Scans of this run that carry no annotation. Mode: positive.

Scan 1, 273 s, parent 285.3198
240.2322 100.00, 241.2340 17.88

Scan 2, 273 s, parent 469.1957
107.0819 22.22, 121.0447 24.25, 150.0644 24.25, 157.1218 24.25, 161.0016 23.24, 173.1177 23.24, 178.9976 20.21, 186.1024 20.21, 211.0963 24.25, 227.0939 31.32, 228.1768 21.22, 233.0770 54.55, 261.1082 100.00, 283.1538 22.22, 290.1654 23.24, 299.1462 21.22, 299.8289 25.25, 301.1282 21.22, 303.0170 23.24, 306.1585 25.25, 307.1682 22.22, 369.1919 24.25, 372.1086 24.25, 431.2487 40.43, 432.2807 21.22, 449.2187 21.22, 466.2490 63.65, 467.2553 26.27

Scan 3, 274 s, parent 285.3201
103.0774 8.99, 106.0871 17.63, 117.0731 7.91, 125.0989 7.91, 141.1279 6.84, 156.1042 8.27, 163.0685 8.63, 177.1220 6.84, 185.0191 7.55, 187.1753 8.27, 191.1924 7.19, 200.1229 8.63, 201.1354 8.63, 206.1628 7.19, 207.1460 7.19, 209.1999 7.19, 221.0349 8.63, 232.1371 7.19, 237.1867 7.55, 240.2314 100.00, 241.2338 28.42, 242.9099 6.84, 245.1461 7.19, 255.1292 8.27, 260.1168 7.19, 261.0411 12.59, 267.0533 7.91, 267.1118 9.71

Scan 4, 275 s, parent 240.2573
95.0839 6.36, 99.0819 6.36, 105.0328 65.05, 106.0359 7.22, 108.0904 8.38, 121.1044 6.36, 123.0438 6.65, 133.0993 6.36, 133.1199 6.36, 135.0792 5.78, 163.0758 100.00, 164.0784 20.52, 165.0829 6.36, 183.1742 16.19, 189.0924 7.51, 202.0867 8.09, 203.0743 7.22, 211.0213 5.78, 211.1657 6.36, 212.1955 6.36, 220.1270 5.49, 221.1118 5.78, 221.1502 5.49, 231.0238 6.65, 237.9436 6.94, 238.1461 5.78

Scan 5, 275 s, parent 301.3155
109.0973 6.90, 113.0596 6.61, 121.0991 11.49, 123.0835 6.90, 137.0621 5.46, 143.1069 6.32, 147.0847 5.46, 159.0791 5.46, 163.0710 6.61, 167.0840 6.03, 169.0894 6.32, 177.1035 10.63, 183.0771 5.75, 223.1920 5.46, 237.1469 5.75, 240.2312 100.00, 241.2328 31.62, 242.1049 6.03, 247.1049 6.03, 256.0446 6.03, 260.0720 6.90, 266.1777 4.31, 267.1963 4.60, 276.2512 5.46, 284.1752 8.04, 295.0902 5.46, 299.1819 26.73

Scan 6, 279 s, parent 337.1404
110.0609 9.38, 117.0753 10.11, 123.0460 6.86, 123.1144 7.58, 129.0139 6.86, 163.1142 8.30, 168.1445 9.75, 179.0056 6.86, 196.0781 9.75, 206.1200 8.30, 207.0802 9.02, 209.1165 7.58, 220.0399 7.58, 221.0733 7.58, 235.0207 7.22, 239.1289 8.30, 242.0369 9.75, 249.0495 7.58, 260.1265 7.22, 263.1816 7.22, 277.1342 8.30, 279.1103 7.58, 309.8922 8.30, 311.0588 9.38, 318.2060 8.30, 319.1547 7.58, 335.1824 47.66, 335.2197 100.00

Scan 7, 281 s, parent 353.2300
125.0900 39.34, 133.0281 40.98, 147.1172 31.15, 181.0918 37.70, 191.0659 34.43, 221.1176 32.79, 227.2407 34.43, 239.1288 36.07, 247.0141 32.79, 255.1576 32.79, 261.2221 27.87, 277.0844 32.79, 287.0378 32.79, 289.1367 34.43, 291.1959 31.15, 298.2473 39.34, 312.0132 31.15, 320.0218 37.70, 324.1732 40.98, 327.6711 37.70, 330.0507 36.07, 331.2220 36.07, 334.2328 40.98, 335.2447 21.31, 351.1201 37.70, 351.1721 34.43, 351.2104 100.00, 351.2542 31.15

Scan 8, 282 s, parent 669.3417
105.0722 100.00, 117.0709 74.44, 141.0688 79.10, 143.0831 60.48, 147.0805 62.81, 157.0969 86.07, 169.1039 65.11, 185.1312 60.48, 207.1371 62.81, 209.0762 60.48, 209.1136 67.48, 223.8816 67.48, 224.0184 62.81, 227.1778 65.11, 249.1290 60.48, 338.1158 62.81, 353.1864 74.44, 357.1701 62.81, 369.1665 81.41, 415.8563 74.44, 432.8522 72.14, 486.6537 72.14, 526.1658 67.48, 565.0532 65.11, 603.8458 69.78, 609.2625 60.48, 626.0508 69.78, 667.4105 62.81

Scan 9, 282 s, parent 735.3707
93.0706 52.10, 111.0769 45.83, 121.1019 79.17, 123.0801 75.03, 139.0758 47.93, 169.0997 45.83, 205.1478 45.83, 250.1520 56.24, 261.1471 47.93, 283.0568 45.83, 287.1658 45.83, 295.1789 52.10, 299.1683 45.83, 300.2008 45.83, 348.1350 45.83, 351.1873 56.24, 355.1590 47.93, 372.2352 45.83, 378.2199 47.93, 390.1991 47.93, 442.0335 72.93, 545.5453 50.00, 546.6697 56.24, 644.3801 52.10, 691.3065 100.00, 701.4182 52.10, 714.2877 72.93, 733.4096 72.93

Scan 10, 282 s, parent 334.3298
91.0562 7.17, 97.1029 7.51, 102.0550 7.51, 105.0321 45.39, 106.0386 8.53, 109.1014 7.51, 120.0693 8.19, 125.0655 7.85, 125.1278 8.53, 139.0499 8.19, 149.0589 100.00, 150.0637 36.18, 151.0681 9.22, 171.0963 7.85, 179.0029 7.85, 202.0443 8.19, 219.1060 7.51, 232.1341 9.22, 255.1037 8.87, 270.1063 8.87, 279.1931 9.90, 279.2664 7.51, 298.2131 9.90, 298.2755 16.72, 316.2834 39.26, 317.2866 10.24, 327.7072 7.51, 330.1808 8.19

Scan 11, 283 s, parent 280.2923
109.0247 34.29, 120.0802 38.58, 123.0813 32.85, 126.0949 37.14, 129.0704 32.85, 130.0775 30.00, 135.0862 31.44, 135.1023 40.01, 146.1074 31.44, 159.1094 35.73, 179.1760 37.14, 183.0825 30.00, 199.0851 31.44, 208.7545 30.00, 209.1122 30.00, 238.9476 30.00, 239.1320 30.00, 243.1796 30.00, 248.2359 44.30, 249.2316 34.29, 250.2518 100.00, 251.2160 31.44, 262.2554 65.71, 263.2301 31.44, 265.2144 31.44, 271.0829 37.14, 278.1830 47.17, 278.2430 48.56

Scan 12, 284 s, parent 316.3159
95.0836 5.04, 105.0328 36.84, 106.0762 5.49, 107.0717 4.81, 121.1012 8.70, 123.0812 5.72, 135.1138 5.26, 139.1180 6.63, 141.1325 6.18, 149.0598 100.00, 150.0598 20.36, 163.1167 4.81, 166.0575 5.04, 173.1229 4.81, 184.2086 5.26, 197.1862 8.01, 198.1844 5.04, 250.2558 8.24, 255.0878 5.26, 260.1328 6.63, 268.0581 5.49, 276.0793 5.26, 279.2564 4.81, 280.2656 48.97, 281.2639 16.25, 298.2751 7.55, 299.2026 6.41, 305.6960 5.04

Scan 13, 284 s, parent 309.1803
103.0519 29.61, 107.0482 49.62, 107.0881 33.33, 119.0475 31.10, 128.0612 33.33, 129.0681 38.51, 133.0628 29.61, 137.0587 55.52, 141.0707 60.71, 147.0432 92.52, 152.0636 34.79, 161.0610 76.25, 162.0659 67.37, 165.0706 81.44, 177.0634 30.35, 178.0791 42.20, 179.0816 39.25, 185.0966 45.92, 187.0761 28.89, 202.0967 32.58, 207.0794 39.97, 234.1011 34.07, 235.0738 100.00, 249.1302 41.46, 255.0992 71.84, 267.0993 39.97, 269.1335 30.35, 277.1234 97.03

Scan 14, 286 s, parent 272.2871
95.0873 3.94, 101.0587 5.19, 131.9822 5.55, 133.1015 4.47, 135.1207 4.47, 137.0387 4.47, 137.0969 4.47, 139.1156 4.47, 144.1052 4.12, 157.0891 3.94, 174.0895 3.94, 183.1757 7.33, 208.1228 4.29, 208.1716 4.29, 211.1772 4.29, 222.2425 4.47, 224.2377 12.17, 231.0569 5.01, 235.2066 4.47, 236.2373 5.37, 237.2332 7.69, 250.1236 4.12, 252.2253 4.12, 253.1432 5.55, 254.2468 100.00, 255.2491 12.88, 261.1181 4.47, 266.1508 5.55

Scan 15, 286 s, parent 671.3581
93.0715 16.88, 118.0755 17.52, 121.1041 16.22, 129.0658 16.22, 145.0997 19.47, 147.0822 23.38, 185.0948 25.97, 200.1271 15.58, 221.1294 16.22, 251.8276 18.18, 275.2079 16.22, 310.1441 16.88, 316.1250 15.58, 333.2006 22.07, 337.1864 15.58, 343.1428 29.22, 344.1328 16.88, 345.9239 15.58, 345.9756 15.58, 474.2816 16.22, 527.5576 18.83, 547.8649 18.18, 609.2390 19.47, 613.3116 18.18, 651.3121 17.52, 652.3235 44.14, 655.3087 20.13, 669.2679 100.00

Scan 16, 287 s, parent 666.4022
101.0582 2.40, 111.0432 17.49, 112.0486 4.13, 113.0602 2.65, 127.0733 5.85, 131.0853 2.46, 155.0707 59.28, 156.0730 5.73, 169.1037 2.15, 173.0798 14.97, 174.0795 2.09, 175.0754 3.76, 199.0969 2.09, 217.1070 10.96, 261.1321 2.71, 344.1336 2.28, 345.1361 2.22, 349.1920 2.89, 350.1952 2.22, 467.2225 2.89, 468.2273 2.22, 527.2565 2.28, 605.2722 3.02, 606.2957 2.15, 649.3058 100.00, 650.3111 34.42, 651.3142 8.44

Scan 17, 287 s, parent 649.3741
111.0443 41.62, 112.0505 8.19, 113.0586 11.06, 127.0739 13.95, 155.0702 100.00, 156.0727 11.73, 173.0811 24.79, 174.0896 6.20, 187.1099 5.53, 189.0924 5.97, 217.1079 22.36, 261.1271 7.74, 275.2012 5.53, 333.1766 5.53, 337.1026 41.38, 338.1116 14.61, 347.1785 6.20, 365.1306 8.63, 381.0438 6.20, 389.1887 6.42, 433.2168 11.95, 477.2565 6.42, 555.0549 6.20, 561.2582 10.85, 580.7997 6.20, 605.2827 11.51, 606.2877 11.95, 647.4016 10.85

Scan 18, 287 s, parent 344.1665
97.1029 5.03, 100.9888 5.03, 105.0341 35.01, 135.1207 5.47, 136.0885 5.47, 145.0231 5.03, 153.0908 5.47, 155.0708 20.13, 163.0275 7.88, 163.0751 100.00, 164.0798 32.18, 173.0810 6.35, 189.1661 5.25, 195.0937 7.66, 206.1399 5.91, 216.9833 5.69, 240.2329 8.75, 245.0837 5.25, 251.0835 17.07, 254.2497 5.25, 258.0973 6.78, 273.0620 11.82, 304.1510 5.47, 306.0715 5.25, 320.1640 5.25, 322.6770 5.69, 325.2427 6.78, 327.2197 13.13

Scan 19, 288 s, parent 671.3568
105.0338 9.62, 122.1060 6.08, 129.0701 7.09, 137.0922 6.33, 160.1240 10.64, 163.0751 10.64, 169.0970 6.08, 175.0825 6.84, 199.1186 6.33, 200.0764 7.09, 333.1618 10.64, 344.1253 6.58, 347.1822 6.84, 365.1350 7.34, 421.2496 6.08, 429.1784 9.87, 431.1454 7.09, 455.1840 7.34, 456.0964 6.84, 461.3169 6.58, 474.8749 6.33, 505.9149 7.34, 562.8481 6.33, 583.2436 10.13, 610.2577 7.59, 651.3137 10.89, 667.3402 8.36, 669.2737 100.00

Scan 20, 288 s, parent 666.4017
91.0581 7.76, 93.0687 8.08, 113.0644 7.45, 123.1165 8.08, 142.0670 8.08, 155.0715 40.39, 156.0770 8.39, 173.0808 21.74, 181.0462 9.01, 199.0990 7.76, 207.1144 7.45, 217.1063 29.50, 218.1138 8.08, 287.1653 8.69, 322.1736 7.45, 334.2029 9.32, 344.1250 8.08, 393.2313 8.08, 407.2141 9.94, 429.1802 9.32, 435.7316 7.76, 467.2296 20.20, 527.2524 11.80, 605.2812 8.08, 611.6533 8.08, 649.3072 100.00, 650.3115 43.78, 664.3381 13.98

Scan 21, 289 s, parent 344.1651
105.0335 38.45, 109.1014 4.18, 111.0454 4.18, 111.0810 4.38, 115.0746 4.18, 162.9668 4.38, 163.0750 100.00, 164.0793 16.74, 183.1012 4.38, 207.2060 4.18, 213.0738 4.78, 236.0886 6.37, 240.2325 7.57, 249.1058 4.38, 251.0813 6.97, 254.2216 4.58, 262.0345 4.58, 265.0167 4.58, 273.0582 4.78, 276.1155 4.18, 292.1941 4.78, 301.0729 5.38, 306.1758 4.58, 308.2039 5.78, 311.2234 4.38, 337.1790 5.58, 342.2505 4.78, 342.3131 5.78

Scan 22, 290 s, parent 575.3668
143.1069 7.97, 165.0905 6.52, 259.1653 7.73, 261.1101 51.22, 263.1267 6.28, 303.2017 6.28, 313.1133 6.28, 335.2188 7.24, 336.2225 6.04, 337.1033 100.00, 338.1075 14.49, 339.1111 6.28, 365.1335 35.25, 369.1985 7.24, 380.9933 6.04, 383.2049 12.32, 384.2134 6.52, 387.2014 15.70, 388.1791 6.52, 397.2289 6.52, 401.2184 13.05, 402.2399 6.52, 475.2086 6.04, 539.2830 10.87, 539.3463 6.04, 557.2964 11.35, 572.8113 6.28, 573.3477 6.52

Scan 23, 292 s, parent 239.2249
93.0725 6.60, 95.0838 10.51, 99.0818 6.91, 105.0341 24.02, 113.0299 6.91, 123.1143 6.60, 124.8610 8.41, 133.1019 6.91, 137.0993 10.81, 139.1133 6.01, 141.0853 6.30, 151.1047 6.01, 163.0752 100.00, 164.0789 14.71, 165.1263 7.51, 170.1587 6.01, 172.1146 8.71, 179.1839 6.30, 189.1552 7.81, 193.1657 6.60, 203.1832 16.52, 204.1722 7.81, 207.1002 5.71, 211.2100 28.83, 212.2091 7.21, 219.1707 6.91, 222.1536 5.71, 226.9352 7.81

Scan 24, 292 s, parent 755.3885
91.0562 43.54, 97.0285 40.34, 103.0511 40.34, 106.0496 40.34, 129.0755 38.73, 131.0855 48.40, 143.0902 38.73, 157.1044 40.34, 170.1028 40.34, 180.0979 40.34, 210.1392 56.46, 211.1480 45.15, 285.8399 41.94, 330.9399 40.34, 337.0997 100.00, 351.2021 38.73, 363.1845 38.73, 417.2318 48.40, 455.1929 64.51, 462.1159 43.54, 473.6887 38.73, 515.2305 50.00, 566.2070 41.94, 695.3110 54.85, 696.9180 50.00, 742.4456 45.15, 753.4142 41.94, 753.4609 46.79

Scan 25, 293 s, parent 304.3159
91.0543 19.47, 93.0707 17.70, 112.9898 23.01, 113.0642 21.25, 122.0839 20.37, 136.0862 18.58, 145.1237 34.52, 148.0387 18.58, 153.1229 23.90, 175.1536 19.47, 189.1088 21.25, 201.1298 25.66, 202.1602 18.58, 203.1027 18.58, 219.1517 20.37, 221.0143 20.37, 228.0988 21.25, 239.2352 19.47, 247.1268 18.58, 249.1939 18.58, 256.2642 100.00, 257.2645 21.25, 268.2614 71.69, 269.2791 23.01, 283.1506 20.37, 286.2740 30.97, 287.2774 27.44, 289.1828 21.25

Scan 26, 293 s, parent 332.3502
93.0707 5.16, 95.0867 6.73, 98.9830 5.16, 105.0339 20.63, 106.0374 7.18, 109.0994 5.16, 135.1162 4.71, 139.1157 4.48, 141.0841 5.38, 149.0591 100.00, 150.0627 14.36, 173.1210 11.88, 185.1300 4.93, 189.1061 5.16, 196.1310 6.05, 201.1270 4.93, 202.0133 4.48, 209.1539 4.93, 224.2001 4.71, 255.2022 4.71, 271.0908 4.71, 273.0880 6.28, 279.2347 9.42, 297.2081 4.93, 304.1165 4.71, 316.1711 6.50, 321.6780 6.05, 330.2292 6.05

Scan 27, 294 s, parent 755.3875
97.1030 36.78, 125.0990 39.72, 133.0657 41.20, 135.0800 35.31, 147.0791 33.83, 156.0646 35.31, 159.1210 36.78, 179.0842 45.58, 195.1176 100.00, 209.1363 44.14, 212.1578 36.78, 231.0964 41.20, 239.1290 36.78, 254.1635 48.53, 271.1629 35.31, 281.1469 35.31, 281.1736 38.25, 288.2857 35.31, 341.2035 48.53, 387.0287 35.31, 408.2893 35.31, 415.1717 35.31, 455.2029 67.67, 535.3405 36.78, 588.6897 36.78, 612.2491 35.31, 614.2913 72.08, 699.4086 35.31

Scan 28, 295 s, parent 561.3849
97.1017 15.10, 125.0952 21.89, 213.1125 46.04, 227.1291 46.41, 228.1305 13.59, 231.1216 13.96, 245.1398 57.71, 337.1151 13.59, 355.2134 33.20, 356.2162 14.72, 357.2192 13.96, 369.2292 32.08, 373.2220 59.62, 374.2262 17.74, 375.2250 13.59, 383.2054 25.29, 387.2374 75.10, 388.2376 17.36, 397.2134 13.21, 401.2185 52.44, 402.2144 12.07, 415.2301 22.64, 525.3035 49.44, 526.3139 24.90, 527.3032 13.21, 543.3155 100.00, 544.3190 27.54, 559.3248 15.10

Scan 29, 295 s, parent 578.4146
149.0977 7.92, 213.1117 11.00, 227.1245 13.51, 231.1272 7.53, 245.1398 11.39, 261.1094 25.29, 262.1174 7.53, 337.1018 100.00, 338.1097 30.69, 339.1091 7.34, 355.2115 11.97, 356.2355 8.88, 365.1374 17.19, 369.2245 11.00, 370.2284 9.65, 373.2210 26.05, 374.2258 7.92, 383.2382 7.53, 386.1647 7.34, 387.2387 14.09, 401.2191 25.29, 402.2167 13.12, 415.2378 8.50, 525.3074 24.51, 526.3077 10.23, 543.3155 59.28, 575.3299 8.30, 576.3254 8.88

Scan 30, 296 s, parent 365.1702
106.0661 10.53, 126.0570 11.01, 137.1331 10.05, 147.0824 12.44, 152.0718 10.53, 164.0704 10.53, 178.1158 10.53, 180.9984 12.44, 181.1589 10.53, 198.0039 10.53, 203.1821 12.44, 209.1196 11.96, 209.1598 10.53, 210.1086 10.53, 213.1292 11.01, 215.1804 12.92, 226.1155 13.40, 243.0951 19.14, 271.1794 10.05, 280.1978 13.40, 301.1803 10.05, 305.1859 10.53, 309.2943 10.05, 329.2461 11.96, 338.1659 17.70, 348.2550 100.00, 349.2547 19.62, 363.2174 18.18

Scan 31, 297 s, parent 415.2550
91.0557 4.16, 104.0588 3.68, 106.0742 3.68, 107.0852 9.44, 117.0710 4.96, 119.0857 100.00, 120.0898 10.72, 129.0523 4.32, 135.0786 13.28, 168.9989 3.84, 172.1173 3.52, 201.1185 3.52, 207.1117 3.52, 229.1483 8.32, 257.0892 4.32, 281.1455 4.00, 284.0680 4.00, 285.1514 3.68, 288.1405 4.64, 299.2234 3.84, 309.2696 4.96, 311.2237 3.68, 329.1702 3.84, 377.2734 4.00, 379.2272 4.64, 383.2408 4.48, 399.2209 4.16, 412.7405 3.68

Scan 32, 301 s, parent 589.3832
125.0952 6.91, 139.0725 8.64, 153.0895 7.87, 213.1116 24.95, 227.1273 50.88, 228.1303 12.48, 245.1352 11.13, 365.1905 8.25, 369.2301 7.87, 383.2064 52.20, 384.2124 15.36, 397.2211 50.29, 398.2248 15.93, 401.2168 100.00, 401.2930 8.06, 402.2191 33.59, 403.2218 12.29, 415.2310 54.69, 416.2330 26.29, 417.2386 8.83, 535.2921 15.55, 553.3026 54.69, 554.3013 14.39, 555.3080 8.25, 570.3160 8.25, 571.3123 78.12, 572.3126 15.93, 573.3213 6.52

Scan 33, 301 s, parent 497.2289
106.0332 21.15, 127.1105 22.12, 135.0907 22.12, 147.0750 21.15, 175.0299 20.19, 191.1071 20.19, 224.1350 23.07, 233.1135 23.07, 248.0652 26.92, 261.1087 100.00, 261.1535 25.97, 279.1567 20.19, 297.0434 20.19, 306.1689 30.76, 307.2484 25.97, 334.1049 21.15, 337.1170 21.15, 354.6982 24.03, 395.1869 29.80, 451.2267 24.03, 459.2812 20.19, 461.2885 23.07, 462.2997 21.15, 463.2278 22.12, 464.3282 28.85, 479.3219 22.12, 481.2565 23.07, 495.2633 29.80

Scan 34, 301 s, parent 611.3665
107.0902 47.04, 111.0413 49.01, 120.0693 49.01, 161.0884 45.06, 177.1061 54.90, 183.1416 43.13, 209.1538 50.95, 211.0912 54.90, 223.1321 43.13, 231.1174 45.06, 241.1499 47.04, 251.1844 43.13, 267.1573 80.37, 291.1936 52.92, 343.1966 49.01, 346.1199 54.90, 411.1302 43.13, 422.7487 52.92, 432.2361 60.74, 442.0461 45.06, 499.5982 45.06, 502.2013 45.06, 520.7709 45.06, 554.4135 45.06, 573.3088 64.69, 574.3275 49.01, 577.3717 54.90, 609.3515 100.00

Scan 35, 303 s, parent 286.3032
93.0687 9.63, 104.9998 10.88, 106.0373 9.20, 107.0840 10.46, 115.0746 11.30, 117.0709 9.20, 139.1109 10.04, 145.0183 11.30, 171.1014 10.88, 175.1509 8.79, 181.1158 9.63, 197.1848 13.81, 207.2117 11.30, 217.1945 9.20, 224.1226 9.63, 231.1709 9.20, 235.2036 9.63, 238.2557 16.74, 239.0673 12.13, 241.2765 9.63, 250.2525 14.65, 251.1655 8.37, 252.1748 7.95, 253.2146 9.63, 262.1478 9.20, 267.9182 10.88, 268.2623 100.00, 269.2646 51.03

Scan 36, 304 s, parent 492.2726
105.0332 27.34, 106.0358 8.63, 108.0883 8.63, 117.0918 38.13, 123.0437 8.99, 149.0597 100.00, 149.1340 8.63, 154.9413 8.28, 163.0750 12.23, 186.1159 8.63, 193.0853 62.94, 193.1546 8.99, 194.0861 10.43, 207.0675 15.47, 211.1026 9.35, 221.1235 8.99, 246.2242 7.92, 255.1481 8.99, 261.1082 14.39, 265.1072 13.67, 279.1899 8.99, 305.1782 8.99, 340.2159 8.99, 341.0994 51.07, 342.1068 8.28, 363.6696 8.63, 369.2147 8.28, 476.2927 8.99

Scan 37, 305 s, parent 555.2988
91.0554 68.86, 107.0840 70.48, 127.1104 36.05, 131.0869 100.00, 145.1037 95.06, 155.1047 39.34, 161.0992 39.34, 173.1228 42.62, 175.1430 39.34, 177.0955 39.34, 217.1591 49.16, 225.1506 36.05, 233.0811 39.34, 233.1488 50.81, 254.1487 44.25, 275.1992 42.62, 311.2164 37.68, 317.1779 42.62, 331.1532 39.34, 345.1986 37.68, 404.1416 52.44, 410.2477 44.25, 455.2578 50.81, 495.2282 58.98, 539.3067 40.97, 539.3634 57.35, 549.3131 37.68, 553.2454 49.16

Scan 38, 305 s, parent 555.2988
107.0861 40.33, 113.0567 41.94, 116.0649 38.71, 130.0807 43.56, 131.0877 62.93, 132.0890 48.41, 145.0989 38.71, 208.1085 37.10, 227.0550 43.56, 229.1389 41.94, 234.1680 41.94, 261.1165 46.79, 300.0906 40.33, 317.1722 48.41, 338.1107 40.33, 364.7148 38.71, 399.2384 45.18, 404.1497 38.71, 475.2341 48.41, 494.2400 62.93, 495.2127 72.58, 501.3342 90.35, 503.3483 45.18, 519.3120 96.82, 523.3816 41.94, 527.3065 38.71, 537.3574 48.41, 553.2962 100.00

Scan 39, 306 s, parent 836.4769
103.0532 23.77, 105.0702 26.74, 131.0869 50.51, 143.0867 41.58, 155.0827 24.76, 157.0994 34.65, 169.0971 39.60, 180.0872 30.70, 184.1223 26.74, 195.1148 32.67, 209.1286 24.76, 239.1534 26.74, 251.1442 35.64, 308.1691 25.75, 337.2375 24.76, 399.2130 47.54, 459.2390 64.39, 477.7866 28.72, 538.2421 26.74, 541.2289 27.73, 601.2640 27.73, 638.2276 25.75, 639.2969 39.60, 699.3217 100.00, 700.3224 29.71, 759.3513 74.28, 830.2256 30.70, 833.5057 32.67

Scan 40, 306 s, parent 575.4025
107.0835 7.79, 125.0954 18.07, 171.1007 10.39, 189.1116 7.30, 227.1281 74.85, 228.1342 11.88, 245.1384 27.59, 261.1108 22.90, 262.1061 7.06, 337.1066 49.00, 338.1071 7.18, 365.1349 20.91, 369.2266 53.61, 370.2300 25.00, 387.2374 100.00, 388.2425 35.77, 389.2424 8.42, 397.2230 13.73, 399.2379 19.31, 415.2322 63.23, 416.2355 24.13, 537.3474 8.29, 539.3226 46.04, 540.3196 15.10, 555.3486 9.53, 557.3316 70.31, 558.3324 22.40, 559.3342 6.93

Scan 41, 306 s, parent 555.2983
95.0509 43.12, 96.0927 45.10, 105.0645 72.53, 107.0840 82.34, 117.0680 60.78, 131.0826 49.00, 132.0919 45.10, 145.0995 82.34, 146.1074 54.90, 147.1185 43.12, 165.0241 47.05, 183.1390 47.05, 211.0588 52.92, 227.1259 74.48, 234.1590 49.00, 255.1276 45.10, 267.1541 45.10, 273.0387 45.10, 287.1019 62.73, 337.1055 100.00, 367.2577 49.00, 398.6608 45.10, 472.2144 45.10, 495.2109 68.64, 496.2243 62.73, 537.3444 45.10, 539.3474 62.73, 553.2112 70.58

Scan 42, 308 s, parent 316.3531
105.0330 27.78, 106.0376 6.13, 106.0947 5.47, 108.0904 5.47, 109.0648 5.69, 133.1016 5.25, 135.0445 6.13, 137.1306 8.97, 139.1101 5.47, 143.1055 7.00, 149.0596 100.00, 150.0650 12.03, 154.0320 5.25, 159.0793 5.69, 177.0933 12.69, 179.1387 5.69, 209.1194 5.25, 211.1628 7.00, 253.1230 6.13, 269.2653 9.41, 278.2242 7.22, 279.2283 17.94, 280.2308 7.66, 282.2776 17.06, 283.2828 7.44, 295.1312 5.47, 300.2870 23.19, 314.3292 8.75

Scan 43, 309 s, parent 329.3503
97.0676 4.48, 97.1029 6.73, 105.0326 16.82, 105.0691 4.71, 125.1322 4.93, 141.0263 4.71, 145.0973 4.48, 149.0603 61.23, 149.1365 4.71, 182.0804 4.48, 185.1236 6.50, 186.0617 4.71, 191.1779 5.38, 195.1354 8.07, 227.0587 5.16, 252.1337 5.38, 253.1576 5.16, 259.2133 5.38, 263.1880 4.93, 266.2351 4.93, 268.1930 6.28, 268.2620 100.00, 269.2652 11.66, 281.2100 5.83, 288.1504 4.93, 289.1570 5.16, 308.1690 4.93, 313.2505 5.38

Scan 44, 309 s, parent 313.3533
105.0335 49.83, 107.0860 7.97, 109.0993 13.95, 123.1143 8.97, 131.0907 7.31, 133.0602 8.64, 137.1039 13.29, 149.0592 100.00, 150.0623 28.91, 150.1385 7.64, 155.1072 8.30, 178.1288 9.63, 189.1251 8.97, 190.9312 8.97, 241.1962 7.64, 247.0610 9.97, 251.1686 8.64, 259.0852 7.97, 261.2242 10.30, 268.2628 33.88, 269.2627 9.97, 271.1365 7.64, 277.2168 12.63, 279.2065 7.31, 280.2340 7.64, 293.1635 8.30, 293.2117 7.97, 311.2189 9.30

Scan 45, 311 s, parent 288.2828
106.0864 100.00, 107.0912 7.23, 227.2008 48.14, 228.2050 9.96, 236.0614 2.05, 259.1143 2.05, 270.2429 11.48, 271.2459 3.65, 271.2824 2.51, 281.1803 2.13

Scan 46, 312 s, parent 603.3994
97.1003 11.91, 109.0995 11.91, 123.0762 5.48, 125.0960 18.15, 153.0905 7.75, 171.1006 8.51, 213.1147 8.32, 227.1281 63.53, 228.1308 16.26, 241.1460 8.89, 245.1348 6.62, 261.1075 17.20, 365.1339 62.74, 366.1392 9.83, 397.2231 58.40, 398.2284 15.12, 399.2379 6.62, 415.2318 100.00, 416.2359 29.49, 417.2242 9.08, 549.3042 11.15, 567.3170 54.05, 568.3204 15.50, 569.3199 6.24, 585.3264 43.85, 586.3259 25.34, 587.3320 9.45, 603.3974 8.13

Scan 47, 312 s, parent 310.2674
95.0840 33.35, 97.0286 42.43, 105.0310 95.47, 107.0492 36.36, 109.1005 39.40, 110.9828 37.88, 113.1019 37.88, 117.0711 39.40, 135.1140 33.35, 155.1099 39.40, 173.0943 34.84, 181.2071 37.88, 203.1709 36.36, 207.1342 54.56, 256.1816 34.84, 259.2040 43.95, 265.1693 39.40, 268.2684 39.40, 274.1877 54.56, 277.2159 46.99, 291.1965 100.00, 292.1504 37.88, 292.1912 34.84, 292.2659 37.88, 295.2305 36.36, 302.1783 51.52, 304.1827 37.88, 308.0194 36.36

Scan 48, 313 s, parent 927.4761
105.0692 54.27, 131.0874 54.27, 171.1156 47.15, 178.0787 42.84, 183.1176 62.86, 193.0996 48.58, 205.1016 47.15, 220.1216 47.15, 232.1222 52.85, 247.1486 77.14, 261.1635 47.15, 265.1598 47.15, 301.1734 58.58, 305.1927 72.83, 306.2015 92.84, 423.1866 42.84, 426.2282 60.01, 447.2286 47.15, 448.2169 100.00, 507.2424 62.86, 567.2543 75.75, 568.2793 52.85, 687.2972 95.69, 688.3026 54.27, 846.3744 48.58, 867.3614 79.99, 923.0073 50.00, 924.0209 47.15

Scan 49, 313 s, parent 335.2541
105.0318 36.60, 106.0395 21.42, 121.0452 17.85, 135.0793 16.97, 145.1047 18.74, 149.0597 66.95, 150.0628 100.00, 151.0658 16.97, 153.0910 16.97, 187.0558 20.53, 205.1252 21.42, 230.0700 34.81, 233.1441 22.31, 239.9784 16.97, 261.1185 18.74, 262.1733 17.85, 273.1819 25.88, 280.2410 17.85, 291.1996 16.97, 291.2336 17.85, 295.0460 17.85, 297.1397 17.85, 312.1330 19.64, 315.1081 18.74, 333.1683 16.97, 333.1990 27.67

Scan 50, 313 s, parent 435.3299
107.0862 29.41, 108.0905 67.65, 119.0855 42.65, 121.0419 60.29, 124.9945 30.88, 137.0506 38.24, 150.0680 38.24, 167.9951 38.24, 197.0511 29.41, 217.0803 29.41, 217.1594 32.35, 228.0630 32.35, 233.1198 33.82, 247.1676 29.41, 256.1911 30.88, 259.1272 38.24, 265.1725 30.88, 293.2014 33.82, 316.1713 29.41, 319.1372 39.71, 369.1961 29.41, 379.2650 29.41, 415.2164 48.53, 416.2582 30.88, 417.2719 100.00, 418.2767 35.29, 428.1952 30.88, 433.2084 30.88

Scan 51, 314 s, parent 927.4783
107.0852 35.76, 117.0695 31.17, 118.0747 27.52, 129.0720 34.84, 145.1030 66.93, 157.1030 46.79, 165.0890 27.52, 193.1023 38.51, 205.0976 54.13, 213.1262 42.18, 247.1482 100.00, 305.1884 37.59, 365.2102 41.26, 387.1870 29.34, 447.2093 60.51, 463.1939 44.95, 507.2400 34.84, 508.2451 40.35, 567.2640 38.51, 627.2740 44.04, 628.3028 39.43, 687.2922 60.51, 688.3185 39.43, 867.3730 35.76, 923.0057 44.04, 923.4248 30.25, 924.0182 42.18, 924.4379 33.92

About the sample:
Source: Homo sapiens
MS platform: maXis
Material: skin swab
Data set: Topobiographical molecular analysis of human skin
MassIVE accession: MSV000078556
